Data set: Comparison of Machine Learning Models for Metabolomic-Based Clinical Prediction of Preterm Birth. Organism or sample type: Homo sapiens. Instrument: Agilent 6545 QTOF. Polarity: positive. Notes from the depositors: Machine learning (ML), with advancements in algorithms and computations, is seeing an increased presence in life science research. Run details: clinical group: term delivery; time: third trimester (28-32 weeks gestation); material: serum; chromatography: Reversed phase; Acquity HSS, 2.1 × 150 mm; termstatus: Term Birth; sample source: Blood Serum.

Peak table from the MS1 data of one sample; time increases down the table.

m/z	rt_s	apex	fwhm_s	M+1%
267.079	442	1.2e3	3	-
159.554	442	1.1e3	4	25
105.033	442	1.1e3	4	-
153.554	442	7.3e2	3	-
231.097	442	6.8e2	3	-
269.106	442	5.9e2	3	-
269.079	442	5.9e2	3	-
319.068	442	5.3e2	2	-
125.986	442	3.1e3	9	-
169.053	442	2.4e3	3	-
271.049	442	1.8e3	4	-
243.055	442	1.7e3	4	-
90.976	442	1.7e3	3	-
288.921	442	1.3e3	2	-
220.935	442	1.2e3	2	-
177.006	442	9.3e2	3	-
305.028	442	8.5e2	2	-
214.918	442	7.6e2	2	-
175.071	442	7.2e2	2	-
256.086	442	6.7e2	3	-
245.051	442	6.4e2	3	-
355.210	442	6.4e2	3	-
271.091	442	5.4e2	2	-
243.941	442	5.2e2	6	-
158.962	442	2.9e3	81	-
226.052	442	2.5e3	3	11
216.097	442	1.9e3	3	-
84.959	442	1.7e3	6	-
237.041	442	7.2e2	3	-
340.179	442	6.9e2	3	-
199.181	442	6.8e2	4	-
221.161	442	5.9e2	4	-
69.994	443	1.1e3	10	-
390.250	443	1.0e3	5	-
215.060	443	1.0e3	3	-
296.255	443	9.7e2	5	-
273.146	443	7.1e2	5	-
205.144	443	1.6e3	3	-
87.044	443	9.8e2	3	-
158.154	443	8.3e2	4	-
218.115	443	6.5e2	3	-
267.192	443	5.2e2	6	-
309.129	444	3.7e3	6	11
402.169	444	1.4e3	2	37
387.204	444	1.0e3	2	-
182.985	444	7.1e2	66	-
231.126	444	6.0e2	3	-
273.107	444	5.2e2	5	-
170.084	445	1.9e3	8	-
307.099	445	1.3e3	4	-
367.172	445	9.3e2	8	-
605.356	445	8.9e2	3	37
237.110	445	6.5e2	8	-
357.193	445	8.8e2	3	-
230.248	445	8.6e2	5	-
369.188	445	8.6e2	9	-
129.057	445	5.9e2	7	-
301.285	445	5.1e2	5	-
325.093	445	1.3e3	4	-
183.069	445	1.1e3	4	-
589.249	445	5.3e2	4	-
459.292	446	3.5e3	4	23
355.194	446	3.4e3	4	38
339.219	446	3.0e3	3	50
461.268	446	3.0e3	3	-
365.125	446	2.6e3	4	17
481.274	446	2.2e3	4	21
230.144	446	2.1e3	4	39
240.129	446	1.9e3	5	31
356.195	446	1.2e3	3	42
349.156	446	1.2e3	5	-
257.107	446	1.1e3	5	-
388.088	446	1.1e3	4	-
482.739	446	8.6e2	4	62
366.182	446	8.1e2	5	48
488.226	446	7.3e2	4	-
145.122	446	6.6e2	4	-
275.117	446	3.2e3	4	12
247.122	446	3.1e3	4	30
371.098	446	2.5e3	5	-
248.117	446	1.6e3	4	29
109.101	446	1.4e3	7	-
475.256	446	1.2e3	4	25
512.203	446	1.1e3	4	-
374.167	446	9.5e2	4	39
456.284	446	9.3e2	3	43
373.664	446	8.2e2	5	-
223.049	446	7.0e2	4	-
321.084	446	5.7e2	5	-
511.234	446	4.0e3	4	21
349.204	446	2.5e3	3	41
319.083	446	2.3e3	5	-
245.620	446	8.6e2	3	-
364.117	446	7.9e2	6	-
131.930	446	6.3e2	8	-
352.199	446	5.4e2	3	-
57.069	447	1.8e3	8	-
107.967	447	1.4e3	5	-
299.147	447	9.1e2	9	-
191.997	447	6.5e2	5	-
112.991	447	5.7e2	10	-
276.157	447	7.9e2	4	-
313.097	447	7.3e2	8	-
245.115	448	1.9e3	4	-
318.076	448	1.4e3	8	-
178.070	448	6.0e2	7	-
279.156	448	1.6e3	11	-
290.268	448	1.2e3	3	-
289.140	448	8.5e2	5	-
369.224	448	7.0e2	3	-
281.135	449	3.4e3	4	16
150.072	449	2.3e3	9	-
172.028	449	1.7e3	8	-
175.080	449	1.2e3	9	-
385.182	449	8.3e2	7	-
282.113	449	6.9e2	4	-
259.128	450	1.7e3	4	26
307.151	450	1.3e3	9	-
249.146	450	2.2e3	6	16
359.203	450	7.3e2	6	-
151.148	450	6.4e2	4	-
315.177	450	6.3e2	5	-
293.172	450	2.8e3	8	15
223.169	450	1.0e3	5	-
363.213	450	5.3e2	4	-
311.146	451	1.5e3	4	-
261.145	451	1.2e3	8	-
243.158	451	7.5e2	3	-
236.135	451	5.5e2	4	-
277.141	451	2.6e3	5	15
217.120	451	1.7e3	4	20
205.120	451	8.6e2	5	-
295.188	451	2.9e3	4	15
247.130	451	2.2e3	4	16
211.131	452	2.4e3	4	14
403.229	452	6.5e2	7	-
139.112	452	5.1e2	6	-
769.490	453	5.5e2	12	50
440.266	453	2.0e3	9	18
337.162	453	1.2e3	6	-
528.318	453	1.1e3	9	51
184.170	453	7.5e2	4	-
396.742	453	6.4e2	9	-
367.210	453	6.0e2	5	-
305.135	453	5.4e2	12	-
295.151	454	1.9e3	6	-
484.794	454	8.0e2	10	-
481.814	454	5.2e2	10	63
462.279	454	1.8e3	10	45
506.306	454	1.3e3	9	56
681.437	454	1.0e3	11	-
725.464	454	9.1e2	11	-
374.227	454	8.7e2	9	-
396.240	454	1.5e3	10	-
219.135	454	1.0e3	15	-
259.094	455	2.2e3	4	-
418.253	455	1.8e3	10	41
484.292	455	1.5e3	9	-
329.156	455	6.5e2	5	-
550.332	455	8.1e2	11	-
221.151	455	6.5e2	8	-
302.215	456	1.9e3	3	-
459.801	456	6.1e2	9	-
437.789	456	5.8e2	11	-
311.182	457	1.7e3	5	-
239.126	457	1.3e3	5	-
637.412	457	1.1e3	12	-
440.768	457	8.9e2	11	-
239.162	457	7.9e2	4	-
572.344	457	6.7e2	11	-
275.125	457	7.1e2	4	-
231.096	458	5.4e2	3	-
68.993	459	2.9e3	55	-
122.097	459	7.7e2	9	-
500.378	460	1.2e3	6	27
225.128	460	1.2e3	6	-
593.385	460	9.1e2	13	-
133.557	460	5.5e2	3	-
221.115	460	1.2e3	3	-
483.351	460	5.7e2	7	-
177.007	460	5.6e2	80	-
549.357	460	1.3e3	9	32
147.031	460	6.7e2	97	-
315.215	461	2.1e3	7	22
268.188	461	1.7e3	9	-
101.949	461	8.2e2	54	-
548.340	462	2.5e3	6	-
203.104	462	1.9e3	3	-
181.123	462	1.0e3	4	-
206.118	462	1.9e3	4	18
203.147	462	5.2e2	7	-
253.141	463	3.3e3	4	-
285.257	463	2.3e3	3	-
343.295	463	5.5e2	3	-
353.229	463	5.3e2	5	-
231.063	463	8.5e2	4	-
122.964	463	8.4e2	55	-
297.130	464	5.7e2	5	-
271.190	464	1.9e3	3	-
162.127	464	8.7e2	3	-
333.166	464	6.5e2	9	-
289.201	465	1.8e3	3	-
132.004	465	1.2e3	87	-
184.591	465	6.2e2	4	-
213.128	465	1.2e3	4	-
191.146	465	5.4e2	5	-
329.194	465	7.9e2	4	-
483.255	465	5.7e2	3	-
84.959	466	1.5e3	116	-
180.102	466	6.1e2	3	-
429.247	466	5.7e2	3	-
223.167	466	7.4e2	5	-
327.190	467	5.4e2	3	-
281.172	469	1.9e3	10	20
172.169	469	1.4e3	4	-
242.284	469	8.7e2	3	-
208.065	470	5.6e2	4	-
313.197	470	5.5e2	4	-
405.187	470	1.1e3	4	-
214.253	470	5.5e2	9	-
180.136	471	2.2e3	4	-
119.068	471	5.2e2	4	-
351.216	471	3.5e3	3	21
209.115	471	5.6e2	11	-
453.179	471	5.4e2	4	-
253.178	471	3.7e3	4	16
230.248	471	2.3e3	6	15
483.255	471	1.5e3	4	-
109.101	471	9.3e2	4	-
359.182	471	6.9e2	5	-
303.070	471	6.8e2	3	-
259.169	471	5.7e2	3	-
691.273	471	5.3e2	3	-
301.074	472	2.5e3	4	-
251.125	472	1.8e3	5	-
224.604	472	1.3e3	3	28
90.008	472	6.2e2	33	-
411.198	472	9.9e2	3	-
247.167	472	8.8e2	3	-
431.261	472	2.2e3	6	-
223.064	473	6.1e2	4	-
337.162	473	1.6e3	4	19
557.339	473	9.5e2	10	-
61.007	473	7.9e2	119	-
579.364	473	1.1e3	12	29
474.267	473	5.7e2	5	-
413.136	474	1.4e3	9	-
262.178	474	6.7e2	4	-
535.827	474	6.3e2	10	-
601.365	474	6.0e2	11	74
491.313	474	2.3e3	10	21
513.815	474	7.8e2	9	-
623.390	474	6.5e2	13	-
322.200	474	6.4e2	3	-
579.853	474	5.8e2	10	-
403.265	474	3.0e3	11	-
279.193	474	9.9e2	10	-
447.290	475	2.9e3	10	23
535.338	475	1.7e3	11	-
557.841	475	5.4e2	11	-
295.151	475	1.3e3	5	-
503.318	476	2.2e3	7	23
236.073	476	8.2e2	5	-
442.336	476	5.7e2	12	-
129.001	476	1.1e3	4	-
315.213	476	1.1e3	5	-
633.253	476	6.6e2	3	38
178.014	477	3.5e3	4	21
258.534	477	2.6e3	3	23
239.162	477	2.1e3	4	18
158.520	477	9.8e2	4	-
175.025	477	8.9e2	5	-
347.040	477	7.7e2	2	42
238.021	477	2.5e3	3	31
150.016	477	1.8e3	4	-
302.999	477	1.4e3	4	-
180.963	477	1.0e3	4	-
469.789	477	7.8e2	10	-
162.039	477	7.5e2	4	-
150.513	477	6.3e2	4	-
266.520	477	6.3e2	2	-
404.269	477	5.7e2	13	-
180.012	477	7.1e2	3	-
459.069	477	6.1e2	4	-
171.027	477	5.2e2	3	-
224.074	478	3.9e3	4	11
219.048	478	2.3e3	4	-
179.014	478	1.4e3	4	30
513.313	478	1.2e3	11	-
359.239	478	9.7e2	8	-
339.177	478	8.8e2	5	-
491.801	478	7.2e2	13	-
303.156	478	3.6e3	3	16
447.776	478	6.9e2	12	-
469.287	478	1.4e3	12	-
247.178	479	1.4e3	3	-
402.248	479	6.6e2	4	-
208.133	479	6.0e2	4	-
385.221	479	3.0e3	4	21
367.211	479	1.9e3	5	19
212.089	479	1.1e3	5	-
379.208	479	7.3e2	4	-
425.762	479	6.3e2	10	-
423.177	479	5.3e2	4	-
249.206	480	5.7e2	5	-
172.169	480	3.2e3	4	-
240.105	480	7.6e2	3	-
273.146	481	1.7e3	5	-
335.182	481	1.3e3	8	22
251.162	481	1.0e3	5	-
225.128	481	5.3e2	4	-
425.260	482	1.2e3	12	-
385.138	482	1.4e3	4	-
199.169	482	5.5e2	9	-
158.962	483	4.0e3	132	-
249.146	483	3.4e3	10	-
247.130	483	1.6e3	4	-
225.148	483	9.9e2	3	-
275.161	483	1.3e3	8	-
223.130	484	1.3e3	4	-
265.141	484	1.1e3	12	-
321.166	484	9.8e2	5	-
345.215	484	6.2e2	5	-
381.234	484	5.7e2	8	-
297.167	484	3.5e3	3	14
739.479	484	5.1e2	12	-
403.252	485	8.0e2	5	-
209.154	485	6.5e2	4	-
261.110	485	5.3e2	5	-
307.187	486	1.2e3	4	-
385.221	486	2.1e3	3	23
178.122	486	1.7e3	4	-
367.210	486	1.6e3	4	-
232.601	487	6.8e2	4	-
212.088	487	1.7e3	4	19
402.247	487	1.0e3	4	-
425.214	487	1.4e3	5	-
695.453	487	5.6e2	16	-
225.128	487	5.3e2	7	-
271.130	488	8.6e2	5	-
265.104	488	9.8e2	6	-
325.161	489	1.6e3	7	-
305.172	490	9.5e2	8	-
157.083	490	6.9e2	118	-
323.182	490	5.6e2	19	-
369.224	490	2.1e3	4	18
337.162	490	1.2e3	5	-
305.208	490	9.8e2	5	-
299.182	491	3.9e3	4	13
125.986	491	2.9e3	132	-
285.066	491	1.3e3	4	-
307.151	491	1.1e3	12	-
224.096	491	9.6e2	4	-
257.071	491	9.9e2	4	-
383.174	491	8.8e2	3	-
373.218	491	5.4e2	4	-
432.310	492	8.2e2	3	-
353.156	492	7.6e2	4	-
230.113	492	6.9e2	4	-
240.068	492	6.7e2	3	-
414.299	492	6.6e2	3	-
183.069	492	6.2e2	4	-
179.143	492	1.3e3	4	-
472.302	492	1.2e3	3	35
142.976	492	8.1e2	47	-
450.320	492	6.4e2	3	-
302.305	492	2.1e3	4	21
223.167	493	7.6e2	7	-
606.382	493	2.0e3	6	-
558.420	493	1.3e3	7	27
219.135	493	2.4e3	5	-
265.177	493	1.2e3	8	-
183.175	493	5.7e2	11	-
608.375	494	6.7e2	12	69
651.427	494	6.4e2	11	-
607.398	494	1.1e3	8	-
275.123	494	5.6e2	5	-
630.386	494	5.4e2	10	-
176.143	494	2.8e3	4	16
309.130	494	1.8e3	4	18
264.097	494	1.2e3	3	-
405.188	495	3.5e3	4	20
253.141	495	8.8e2	4	-
242.115	495	5.2e2	4	-
387.179	495	1.1e3	3	34
425.135	495	7.5e2	4	-
564.849	495	6.4e2	10	-
323.146	495	6.4e2	10	-
586.861	495	5.7e2	9	-
343.208	496	1.4e3	5	-
404.206	496	8.4e2	3	-
577.354	496	5.2e2	14	-
564.347	496	8.5e2	13	-
291.206	497	9.9e2	3	-
269.208	497	7.4e2	4	-
262.178	497	1.3e3	4	-
295.151	497	1.4e3	8	-
586.360	497	7.2e2	12	-
285.206	498	2.1e3	3	18
259.130	498	1.9e3	4	-
